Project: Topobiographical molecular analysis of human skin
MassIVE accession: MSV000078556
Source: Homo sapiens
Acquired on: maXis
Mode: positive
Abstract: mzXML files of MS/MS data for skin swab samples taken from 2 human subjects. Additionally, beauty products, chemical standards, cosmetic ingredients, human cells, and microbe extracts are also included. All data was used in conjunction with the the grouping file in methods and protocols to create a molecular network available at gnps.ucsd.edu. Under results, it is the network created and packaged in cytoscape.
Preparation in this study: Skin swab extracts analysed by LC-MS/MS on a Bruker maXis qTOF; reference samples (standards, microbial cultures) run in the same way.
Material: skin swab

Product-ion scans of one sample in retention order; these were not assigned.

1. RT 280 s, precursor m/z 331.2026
(105.033,29)
(118.904,6)
(119.088,6)
(121.101,6)
(136.099,7)
(141.096,8)
(149.059,100)
(150.061,14)
(155.067,6)
(171.102,11)
(173.122,7)
(181.121,10)
(189.109,12)
(237.155,6)
(252.064,11)
(279.191,17)
(311.227,6)
(316.283,12)

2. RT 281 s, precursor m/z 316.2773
(105.032,3)
(110.104,2)
(143.105,2)
(149.059,11)
(150.062,2)
(197.188,6)
(214.214,3)
(250.251,16)
(251.257,4)
(262.251,2)
(263.233,4)
(278.246,3)
(279.194,2)
(280.264,100)
(281.265,23)
(282.267,4)
(298.272,12)
(299.274,2)

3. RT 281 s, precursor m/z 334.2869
(95.085,7)
(105.033,30)
(124.122,9)
(135.085,7)
(137.131,7)
(140.144,7)
(149.058,72)
(150.060,17)
(238.252,10)
(241.159,7)
(251.237,10)
(262.185,8)
(280.261,13)
(281.255,11)
(298.273,19)
(299.273,7)
(316.284,100)
(317.289,27)

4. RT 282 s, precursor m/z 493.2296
(97.996,71)
(127.108,69)
(133.101,66)
(143.113,63)
(150.057,80)
(203.105,71)
(203.144,63)
(205.119,66)
(211.127,83)
(213.007,69)
(227.131,69)
(235.176,66)
(251.209,77)
(262.105,71)
(309.133,71)
(377.269,74)
(455.290,69)
(491.294,100)

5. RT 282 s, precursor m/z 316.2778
(105.033,2)
(106.066,2)
(149.059,9)
(150.062,2)
(197.189,5)
(214.220,2)
(248.236,2)
(250.251,19)
(251.256,3)
(262.251,5)
(263.236,3)
(268.264,2)
(278.247,4)
(280.263,100)
(281.266,21)
(282.266,1)
(298.274,9)
(299.276,2)

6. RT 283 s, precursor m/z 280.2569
(96.092,59)
(105.066,49)
(106.059,56)
(125.096,63)
(137.134,68)
(140.073,51)
(148.048,51)
(153.166,51)
(161.096,59)
(163.093,54)
(209.107,56)
(215.063,56)
(219.091,63)
(222.058,51)
(229.114,61)
(239.156,51)
(263.236,66)
(265.143,100)

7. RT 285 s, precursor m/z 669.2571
(91.052,93)
(115.063,63)
(123.077,100)
(131.086,58)
(141.068,79)
(173.135,65)
(185.094,60)
(244.110,63)
(270.122,60)
(274.169,65)
(337.100,81)
(368.718,67)
(399.232,60)
(476.332,60)
(514.258,72)
(537.505,63)
(666.335,63)
(667.350,81)

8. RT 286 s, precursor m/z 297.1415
(99.081,13)
(165.070,13)
(181.058,15)
(189.067,12)
(191.084,17)
(194.072,14)
(195.080,11)
(199.076,28)
(211.076,23)
(218.069,16)
(219.080,21)
(223.073,23)
(237.089,98)
(257.248,66)
(258.249,15)
(275.258,19)
(279.137,100)
(280.140,34)

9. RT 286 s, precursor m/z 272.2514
(95.087,4)
(97.099,4)
(99.044,4)
(103.059,5)
(105.032,4)
(143.109,4)
(149.061,4)
(150.067,4)
(169.197,4)
(224.236,12)
(225.245,4)
(235.209,4)
(236.088,4)
(236.234,8)
(238.185,4)
(254.247,100)
(255.248,23)
(257.246,8)

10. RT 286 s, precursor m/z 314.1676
(105.032,14)
(128.061,5)
(135.081,5)
(149.059,42)
(183.106,5)
(190.083,4)
(194.067,5)
(211.074,4)
(219.080,6)
(237.091,5)
(248.109,4)
(261.180,5)
(279.136,20)
(279.194,5)
(280.139,5)
(297.148,100)
(298.152,21)
(299.158,6)

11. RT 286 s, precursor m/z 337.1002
(99.079,4)
(105.035,4)
(115.057,5)
(130.075,4)
(165.075,5)
(178.078,5)
(187.158,4)
(245.155,6)
(262.102,5)
(265.214,5)
(279.138,5)
(285.191,4)
(286.132,5)
(296.146,5)
(300.287,5)
(335.191,4)
(335.216,17)
(337.105,100)

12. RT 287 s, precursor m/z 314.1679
(105.033,14)
(149.058,31)
(150.062,5)
(181.062,8)
(194.069,5)
(199.072,5)
(211.074,6)
(217.100,5)
(237.092,5)
(243.182,4)
(263.196,5)
(277.216,6)
(279.136,23)
(280.137,10)
(282.211,4)
(297.147,100)
(298.150,15)
(299.151,6)

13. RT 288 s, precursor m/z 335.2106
(105.071,19)
(106.074,19)
(106.981,18)
(145.101,18)
(149.017,19)
(149.059,100)
(150.063,88)
(154.103,22)
(174.070,19)
(186.069,19)
(268.263,31)
(281.163,23)
(290.168,19)
(316.279,19)
(319.168,19)
(332.236,19)
(333.152,19)
(333.201,59)

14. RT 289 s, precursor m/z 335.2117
(105.034,34)
(106.035,23)
(135.046,31)
(135.078,23)
(149.059,100)
(150.063,58)
(184.151,29)
(201.132,24)
(206.045,26)
(224.104,23)
(253.170,23)
(280.260,44)
(284.684,26)
(288.028,25)
(299.281,37)
(304.161,24)
(316.281,32)
(333.203,80)

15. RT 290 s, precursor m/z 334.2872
(102.054,9)
(105.031,38)
(133.112,8)
(149.059,100)
(150.063,31)
(181.121,8)
(209.153,8)
(223.064,10)
(233.092,8)
(242.247,9)
(267.056,10)
(279.067,9)
(281.254,9)
(298.274,18)
(303.104,10)
(307.182,9)
(316.284,67)
(332.307,11)

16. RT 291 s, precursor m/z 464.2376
(103.055,9)
(105.070,17)
(119.085,11)
(147.115,100)
(148.121,15)
(155.109,8)
(207.138,21)
(211.119,8)
(218.159,8)
(225.150,14)
(242.070,8)
(266.147,8)
(321.175,8)
(327.180,19)
(328.175,9)
(387.202,64)
(388.204,10)
(461.246,8)

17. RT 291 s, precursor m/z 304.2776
(113.059,12)
(169.091,7)
(173.117,12)
(197.131,7)
(211.151,7)
(226.243,7)
(238.253,14)
(242.246,7)
(250.249,18)
(251.238,14)
(256.261,15)
(268.262,74)
(269.175,8)
(269.265,16)
(286.273,100)
(287.277,21)
(289.172,10)
(298.156,10)

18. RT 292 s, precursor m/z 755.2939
(117.075,50)
(131.129,52)
(141.073,69)
(143.087,71)
(151.081,50)
(157.109,52)
(179.109,52)
(183.117,87)
(195.116,100)
(253.156,62)
(293.187,52)
(316.283,71)
(373.210,60)
(402.716,62)
(436.244,58)
(517.609,52)
(547.354,50)
(752.370,56)

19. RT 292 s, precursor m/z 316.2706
(105.033,45)
(107.044,10)
(123.120,8)
(128.058,8)
(149.059,65)
(155.107,13)
(169.086,8)
(195.103,11)
(211.021,9)
(230.118,8)
(243.105,9)
(261.182,8)
(279.191,24)
(280.200,11)
(280.261,50)
(281.265,11)
(298.273,100)
(299.279,19)

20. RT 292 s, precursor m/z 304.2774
(95.075,8)
(113.057,7)
(122.078,8)
(123.114,7)
(173.160,7)
(207.205,7)
(230.105,7)
(237.102,8)
(251.235,11)
(256.117,7)
(256.260,31)
(259.168,7)
(261.973,7)
(268.262,74)
(285.280,15)
(286.272,100)
(286.802,9)
(287.275,25)

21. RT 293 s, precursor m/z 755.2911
(105.070,77)
(115.054,50)
(143.082,54)
(165.075,57)
(167.083,77)
(169.100,71)
(175.107,68)
(195.113,63)
(227.130,71)
(253.159,100)
(256.168,55)
(354.720,59)
(395.178,50)
(540.302,54)
(549.994,54)
(615.330,50)
(753.291,59)
(753.370,64)

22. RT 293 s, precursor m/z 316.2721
(95.081,9)
(105.031,27)
(107.038,9)
(111.125,13)
(125.103,8)
(127.076,8)
(149.059,100)
(165.133,9)
(183.104,16)
(201.146,8)
(203.119,9)
(239.230,9)
(280.195,15)
(281.205,9)
(281.268,9)
(282.167,9)
(287.125,9)
(298.274,11)

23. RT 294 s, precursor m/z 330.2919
(94.060,6)
(105.034,20)
(109.100,7)
(111.082,6)
(127.078,8)
(149.059,100)
(161.010,6)
(179.109,6)
(184.130,7)
(194.000,6)
(223.099,6)
(239.236,7)
(264.916,7)
(293.206,7)
(294.273,24)
(295.283,7)
(311.223,6)
(314.127,7)

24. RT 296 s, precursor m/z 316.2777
(91.053,3)
(105.033,4)
(137.130,3)
(149.059,56)
(150.062,5)
(171.100,5)
(189.111,9)
(219.208,4)
(254.244,4)
(262.254,7)
(263.246,5)
(268.262,4)
(280.262,62)
(281.267,16)
(282.268,4)
(298.273,100)
(299.279,16)
(300.278,8)

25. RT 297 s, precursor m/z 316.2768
(102.056,6)
(104.074,6)
(105.033,17)
(109.068,6)
(129.061,7)
(149.059,100)
(150.064,11)
(171.096,8)
(234.231,6)
(250.250,6)
(262.249,6)
(263.233,7)
(268.258,7)
(279.198,9)
(280.261,37)
(281.268,9)
(298.275,60)
(299.274,14)

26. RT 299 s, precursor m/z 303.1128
(93.070,29)
(111.045,31)
(157.046,46)
(179.074,29)
(189.015,31)
(202.100,29)
(209.099,32)
(225.076,34)
(230.187,35)
(241.180,32)
(243.095,34)
(261.104,65)
(261.185,35)
(279.110,29)
(283.133,40)
(285.211,31)
(285.282,100)
(301.142,43)

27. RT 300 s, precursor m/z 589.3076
(125.095,11)
(213.111,32)
(227.126,48)
(228.133,13)
(245.135,8)
(383.206,39)
(384.211,13)
(397.219,32)
(398.220,11)
(401.215,100)
(402.216,26)
(415.230,37)
(416.231,15)
(535.289,18)
(553.299,45)
(554.303,16)
(571.311,52)
(572.318,23)

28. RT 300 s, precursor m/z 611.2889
(95.048,88)
(121.064,76)
(151.075,88)
(152.116,82)
(189.114,79)
(197.077,76)
(213.105,71)
(260.171,82)
(261.053,74)
(289.140,100)
(335.214,74)
(336.190,76)
(399.230,76)
(437.202,76)
(455.235,76)
(579.393,79)
(608.291,76)
(609.317,85)

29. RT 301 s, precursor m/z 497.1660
(122.862,47)
(125.096,39)
(127.110,41)
(165.018,41)
(171.098,39)
(197.106,49)
(259.158,41)
(261.111,100)
(261.150,47)
(262.105,53)
(279.203,46)
(291.158,39)
(326.121,54)
(333.672,41)
(337.106,58)
(374.213,44)
(445.350,41)
(495.285,68)

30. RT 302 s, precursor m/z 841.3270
(123.078,59)
(131.088,76)
(135.081,61)
(153.070,63)
(179.079,55)
(183.115,59)
(185.108,59)
(200.107,51)
(219.111,100)
(279.172,90)
(357.220,55)
(422.195,61)
(437.938,51)
(486.285,53)
(498.803,71)
(596.681,51)
(674.342,53)
(839.331,65)

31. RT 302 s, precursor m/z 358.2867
(98.976,7)
(105.032,24)
(121.023,8)
(163.075,100)
(164.075,10)
(201.109,9)
(222.144,6)
(249.177,7)
(251.125,6)
(292.275,7)
(322.274,11)
(323.220,7)
(324.261,7)
(325.214,8)
(340.249,8)
(340.286,36)
(341.179,7)
(341.285,8)

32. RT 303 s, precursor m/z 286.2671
(93.070,3)
(107.083,7)
(109.107,3)
(113.059,3)
(135.116,6)
(187.164,4)
(197.098,3)
(198.076,3)
(233.190,3)
(238.252,16)
(239.255,5)
(250.251,8)
(251.234,3)
(257.072,3)
(268.262,100)
(268.309,3)
(269.265,31)
(270.269,5)

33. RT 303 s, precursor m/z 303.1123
(105.036,35)
(123.085,57)
(125.094,33)
(129.128,40)
(137.059,43)
(149.061,33)
(153.127,40)
(163.080,38)
(169.068,37)
(169.089,38)
(181.084,70)
(245.074,35)
(245.139,35)
(257.098,53)
(265.217,37)
(269.218,40)
(281.063,38)
(285.277,100)

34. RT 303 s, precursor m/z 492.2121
(105.033,46)
(117.089,53)
(149.022,11)
(149.059,100)
(150.061,23)
(151.027,6)
(193.048,11)
(193.085,61)
(194.090,9)
(201.044,6)
(211.095,6)
(265.106,11)
(301.217,7)
(330.191,6)
(341.100,57)
(342.104,8)
(473.321,6)
(489.286,10)

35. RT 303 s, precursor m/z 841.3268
(117.067,59)
(131.084,59)
(141.070,89)
(168.084,61)
(169.095,53)
(195.113,100)
(206.108,48)
(279.171,76)
(421.202,62)
(481.215,47)
(541.232,76)
(601.263,77)
(602.252,42)
(662.280,50)
(700.320,48)
(782.318,44)
(837.385,58)
(838.395,45)

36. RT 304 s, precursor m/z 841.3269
(103.052,63)
(117.069,56)
(123.081,49)
(129.079,47)
(143.084,100)
(168.092,63)
(169.100,59)
(185.089,50)
(206.104,90)
(221.132,62)
(279.172,47)
(421.201,59)
(481.223,50)
(541.253,50)
(601.266,59)
(761.343,49)
(837.397,47)
(839.473,51)

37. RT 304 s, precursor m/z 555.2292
(97.063,61)
(107.083,87)
(121.064,59)
(131.086,57)
(143.068,57)
(143.104,100)
(145.099,91)
(173.129,98)
(221.155,63)
(261.108,70)
(279.180,63)
(287.168,59)
(313.204,57)
(374.163,70)
(495.215,61)
(539.345,80)
(553.294,80)
(553.336,70)

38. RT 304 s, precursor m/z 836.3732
(117.073,27)
(169.101,28)
(183.118,37)
(195.115,32)
(221.130,57)
(222.138,44)
(238.148,30)
(297.182,35)
(339.195,36)
(361.190,30)
(459.235,32)
(519.238,35)
(541.234,34)
(639.292,55)
(699.322,35)
(700.331,30)
(759.341,100)
(760.357,35)

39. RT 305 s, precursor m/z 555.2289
(91.053,73)
(117.069,60)
(157.126,47)
(173.129,100)
(209.116,70)
(223.156,48)
(227.127,62)
(245.139,92)
(267.160,65)
(337.100,65)
(495.219,80)
(505.349,55)
(518.325,63)
(522.362,57)
(535.320,55)
(538.337,50)
(540.345,47)
(552.389,57)

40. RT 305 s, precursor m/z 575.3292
(97.101,13)
(107.085,13)
(125.096,27)
(227.127,60)
(245.136,21)
(261.109,20)
(337.102,32)
(367.253,19)
(369.227,49)
(387.237,100)
(388.239,13)
(397.220,17)
(415.231,65)
(416.235,25)
(539.321,43)
(540.324,14)
(557.331,69)
(558.334,24)

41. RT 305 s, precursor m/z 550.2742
(96.053,11)
(103.055,11)
(117.069,18)
(129.070,19)
(131.085,15)
(157.099,13)
(173.132,67)
(174.136,24)
(233.151,47)
(234.157,18)
(337.106,11)
(338.105,20)
(354.155,11)
(413.215,12)
(473.235,100)
(474.239,28)
(496.306,12)
(547.362,21)

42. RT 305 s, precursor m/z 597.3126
(172.108,16)
(209.122,14)
(211.142,15)
(228.137,15)
(229.093,14)
(317.165,14)
(346.678,15)
(366.145,14)
(409.212,24)
(412.502,19)
(440.188,14)
(459.282,15)
(485.324,14)
(523.952,15)
(525.300,17)
(559.326,29)
(594.364,20)
(595.342,100)

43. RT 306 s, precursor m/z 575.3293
(125.097,15)
(227.127,72)
(228.131,13)
(245.137,30)
(337.104,34)
(369.224,62)
(370.227,13)
(387.237,100)
(388.238,25)
(397.219,17)
(399.238,21)
(415.230,47)
(416.234,11)
(539.323,43)
(540.331,14)
(557.331,56)
(558.335,23)
(575.321,13)

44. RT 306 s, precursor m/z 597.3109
(125.096,22)
(144.057,16)
(154.078,17)
(221.049,19)
(251.086,19)
(257.155,14)
(263.081,14)
(296.214,16)
(343.093,14)
(348.877,14)
(373.183,19)
(373.258,16)
(377.146,19)
(384.213,14)
(395.254,14)
(547.386,20)
(588.574,17)
(595.340,100)

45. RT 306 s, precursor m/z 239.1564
(105.032,56)
(105.056,14)
(106.033,15)
(109.102,11)
(115.051,12)
(123.078,15)
(135.081,13)
(139.077,12)
(145.103,13)
(161.018,13)
(163.076,100)
(165.085,13)
(182.066,13)
(220.163,13)
(222.183,15)
(223.162,12)
(230.099,15)
(234.085,15)

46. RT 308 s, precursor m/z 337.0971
(167.112,22)
(179.032,21)
(183.095,21)
(186.884,23)
(191.065,32)
(194.106,24)
(209.113,21)
(215.110,21)
(221.155,21)
(228.053,21)
(239.165,42)
(253.107,21)
(257.070,21)
(257.191,21)
(260.139,21)
(292.979,24)
(293.146,21)
(335.217,100)

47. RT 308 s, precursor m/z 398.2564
(109.099,3)
(133.104,6)
(140.010,5)
(193.120,7)
(194.118,6)
(233.110,4)
(259.142,4)
(264.262,5)
(282.274,14)
(284.185,4)
(293.116,4)
(300.289,100)
(301.291,15)
(308.277,4)
(354.204,4)
(356.727,4)
(358.080,4)
(375.957,4)

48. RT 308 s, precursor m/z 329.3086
(95.090,10)
(99.041,8)
(105.033,26)
(119.086,9)
(125.102,10)
(140.113,9)
(149.060,70)
(159.119,14)
(195.146,11)
(201.152,10)
(243.214,8)
(267.066,10)
(268.263,100)
(269.264,24)
(286.285,14)
(295.223,10)
(307.150,9)
(327.272,9)

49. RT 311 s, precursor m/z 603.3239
(97.100,8)
(107.085,6)
(125.096,13)
(153.089,8)
(171.097,5)
(227.126,61)
(228.132,9)
(245.139,8)
(365.135,10)
(397.220,57)
(398.227,10)
(415.232,100)
(416.234,27)
(549.306,7)
(567.316,46)
(568.317,14)
(585.326,30)
(586.327,18)

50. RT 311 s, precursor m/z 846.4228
(107.083,12)
(108.090,12)
(119.085,53)
(135.081,29)
(183.033,11)
(207.117,11)
(221.120,9)
(415.209,100)
(416.215,37)
(431.201,19)
(431.246,8)
(432.236,27)
(433.239,13)
(434.239,14)
(437.194,90)
(438.201,12)
(545.281,8)
(843.360,10)

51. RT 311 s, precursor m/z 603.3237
(125.096,11)
(153.092,6)
(227.127,48)
(228.129,10)
(261.110,8)
(365.137,19)
(366.139,7)
(379.208,6)
(397.220,54)
(398.226,9)
(401.215,7)
(415.231,100)
(416.234,25)
(567.314,39)
(568.320,9)
(569.327,9)
(585.327,42)
(586.329,14)

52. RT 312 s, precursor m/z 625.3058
(135.085,63)
(153.088,63)
(167.068,65)
(197.008,68)
(227.126,100)
(229.096,68)
(243.134,63)
(283.139,73)
(325.203,63)
(329.159,63)
(366.148,85)
(413.993,73)
(416.233,80)
(467.237,63)
(570.328,75)
(622.036,95)
(623.278,85)
(623.334,75)

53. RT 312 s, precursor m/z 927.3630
(119.084,25)
(129.069,25)
(157.102,29)
(169.103,37)
(175.108,23)
(207.114,35)
(221.130,26)
(223.149,26)
(241.162,32)
(247.145,26)
(277.143,25)
(434.949,19)
(448.216,21)
(567.256,37)
(627.267,37)
(868.385,23)
(923.014,100)
(924.023,64)

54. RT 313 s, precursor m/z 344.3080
(105.030,4)
(107.073,3)
(109.100,2)
(163.074,18)
(164.076,4)
(225.219,5)
(242.246,3)
(278.283,16)
(279.286,3)
(291.265,3)
(296.298,2)
(306.280,3)
(308.294,100)
(309.297,20)
(310.301,3)
(324.292,2)
(326.304,12)
(327.307,3)

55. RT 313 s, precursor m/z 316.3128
(105.031,16)
(106.084,20)
(145.058,7)
(149.058,100)
(150.060,22)
(153.095,9)
(155.181,8)
(179.098,7)
(191.137,14)
(211.067,8)
(214.099,8)
(230.114,10)
(248.253,8)
(250.221,8)
(265.110,7)
(268.035,8)
(279.234,16)
(314.278,8)

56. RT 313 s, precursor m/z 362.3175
(95.050,7)
(102.053,12)
(105.032,28)
(120.066,8)
(163.075,85)
(165.083,10)
(177.084,6)
(223.135,7)
(278.285,7)
(308.294,13)
(326.304,28)
(327.306,7)
(342.297,8)
(343.303,7)
(344.315,100)
(345.320,30)
(360.243,7)
(360.305,11)

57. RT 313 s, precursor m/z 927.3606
(95.048,24)
(117.069,26)
(119.086,38)
(131.085,25)
(143.083,24)
(169.101,25)
(195.118,35)
(219.116,38)
(247.151,34)
(248.917,26)
(305.194,49)
(344.319,59)
(365.210,30)
(567.248,33)
(627.275,28)
(923.005,100)
(924.020,33)
(924.415,26)

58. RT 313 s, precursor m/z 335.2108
(149.059,59)
(150.063,100)
(151.064,59)
(161.131,51)
(173.025,51)
(181.121,57)
(244.116,57)
(257.152,57)
(271.205,51)
(283.173,65)
(287.145,62)
(290.155,57)
(291.175,76)
(296.023,57)
(299.202,68)
(302.198,65)
(333.162,51)
(333.316,51)

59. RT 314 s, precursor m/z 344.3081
(105.033,6)
(112.073,2)
(163.075,16)
(164.075,2)
(207.200,2)
(225.220,5)
(242.245,3)
(276.266,3)
(278.282,17)
(279.281,3)
(290.280,2)
(291.268,3)
(296.291,2)
(306.276,4)
(308.294,100)
(309.297,22)
(326.303,14)
(327.312,2)

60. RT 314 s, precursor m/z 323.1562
(107.048,7)
(129.068,7)
(131.047,9)
(133.063,13)
(147.079,8)
(151.072,10)
(176.081,8)
(189.092,11)
(203.105,8)
(230.132,11)
(243.100,8)
(259.171,15)
(261.173,9)
(269.119,7)
(285.280,15)
(308.296,7)
(321.109,100)
(321.202,29)

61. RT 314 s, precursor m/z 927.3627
(91.054,26)
(105.068,25)
(129.070,35)
(133.062,25)
(143.087,29)
(191.084,41)
(205.100,29)
(219.117,53)
(233.132,24)
(261.171,24)
(305.189,33)
(507.235,39)
(567.250,43)
(568.255,26)
(687.298,53)
(923.015,100)
(924.017,54)
(925.420,27)

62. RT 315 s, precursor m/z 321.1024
(109.101,96)
(133.062,89)
(149.097,82)
(171.085,100)
(176.078,89)
(200.067,96)
(201.044,89)
(207.105,82)
(236.082,89)
(245.102,86)
(245.868,86)
(264.275,82)
(271.100,86)
(279.150,82)
(286.115,82)
(292.156,89)
(301.252,82)
(302.188,86)

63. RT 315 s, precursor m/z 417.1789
(103.057,23)
(119.085,100)
(120.093,24)
(121.099,22)
(135.078,45)
(136.090,15)
(159.031,16)
(178.090,17)
(202.864,17)
(273.104,19)
(276.241,17)
(293.183,18)
(335.221,17)
(343.262,16)
(371.213,16)
(383.239,16)
(414.191,17)
(415.212,25)

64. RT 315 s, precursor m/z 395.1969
(99.046,11)
(105.033,52)
(107.092,10)
(109.101,9)
(111.041,11)
(121.068,10)
(123.125,11)
(129.054,10)
(137.059,9)
(177.091,100)
(178.096,13)
(201.110,22)
(216.125,9)
(253.141,9)
(273.174,27)
(314.053,11)
(377.193,13)
(393.228,12)

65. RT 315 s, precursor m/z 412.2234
(105.032,17)
(119.084,31)
(135.077,17)
(149.061,8)
(153.088,8)
(165.123,9)
(177.091,100)
(178.095,23)
(195.103,12)
(197.015,9)
(201.113,22)
(221.153,12)
(273.169,12)
(358.238,8)
(375.246,15)
(377.200,17)
(377.232,11)
(395.206,12)

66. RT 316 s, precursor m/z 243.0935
(99.084,100)
(107.084,51)
(135.042,49)
(141.092,55)
(151.021,53)
(163.073,42)
(172.114,89)
(175.116,40)
(179.178,47)
(185.127,38)
(186.140,43)
(197.005,40)
(197.187,42)
(199.059,42)
(216.058,45)
(219.027,45)
(226.215,53)
(241.165,42)

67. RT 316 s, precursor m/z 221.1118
(91.056,5)
(97.014,4)
(97.992,4)
(105.033,100)
(106.035,12)
(140.997,5)
(147.982,4)
(149.024,4)
(155.045,6)
(157.074,5)
(159.965,4)
(163.075,53)
(164.077,11)
(182.980,4)
(199.989,4)
(203.082,4)
(215.016,4)

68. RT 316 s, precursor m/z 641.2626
(105.072,47)
(107.083,34)
(119.085,100)
(129.067,87)
(131.084,55)
(157.099,45)
(159.114,34)
(199.147,99)
(261.114,53)
(329.173,41)
(337.103,67)
(341.173,54)
(390.768,34)
(401.196,42)
(453.277,47)
(505.656,38)
(561.282,63)
(581.258,36)

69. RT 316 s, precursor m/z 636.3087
(95.087,23)
(117.069,15)
(119.084,14)
(143.086,16)
(145.104,18)
(157.100,21)
(199.146,15)
(259.170,62)
(260.170,35)
(319.191,38)
(320.191,14)
(331.183,14)
(338.107,15)
(365.132,18)
(499.245,18)
(559.272,100)
(560.274,39)
(636.313,20)

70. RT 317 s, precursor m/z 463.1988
(138.984,8)
(149.029,6)
(156.094,8)
(191.142,6)
(193.162,7)
(203.108,12)
(239.107,7)
(243.098,100)
(244.102,23)
(245.071,7)
(245.105,9)
(245.153,6)
(262.057,6)
(285.194,7)
(331.225,7)
(348.257,7)
(373.183,7)
(393.288,7)

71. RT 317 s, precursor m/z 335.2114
(105.034,100)
(106.040,30)
(121.097,31)
(136.088,35)
(149.063,49)
(150.062,59)
(151.064,34)
(153.098,30)
(156.114,31)
(163.053,30)
(175.898,32)
(229.027,31)
(229.093,34)
(269.267,32)
(297.201,32)
(302.063,34)
(319.149,30)
(333.197,69)

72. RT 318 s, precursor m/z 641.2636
(91.054,62)
(107.048,49)
(119.084,100)
(129.068,53)
(133.100,72)
(142.076,51)
(143.088,53)
(157.105,87)
(163.114,45)
(181.022,51)
(217.123,49)
(218.085,45)
(248.920,49)
(363.222,47)
(401.191,49)
(411.666,49)
(587.311,47)
(603.395,51)

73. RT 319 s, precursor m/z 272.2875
(105.068,47)
(111.114,38)
(119.077,38)
(142.978,41)
(149.099,45)
(151.143,43)
(153.043,33)
(157.101,38)
(169.102,47)
(172.044,47)
(173.117,34)
(211.226,41)
(214.128,36)
(224.077,38)
(224.882,100)
(231.138,36)
(235.202,41)
(247.226,36)

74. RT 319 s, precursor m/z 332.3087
(104.999,6)
(105.033,47)
(106.038,9)
(115.976,9)
(149.059,100)
(150.063,10)
(151.006,6)
(153.125,6)
(160.990,6)
(177.124,6)
(277.216,12)
(295.222,13)
(296.291,8)
(297.302,7)
(301.179,6)
(314.305,15)
(316.156,6)
(332.313,24)
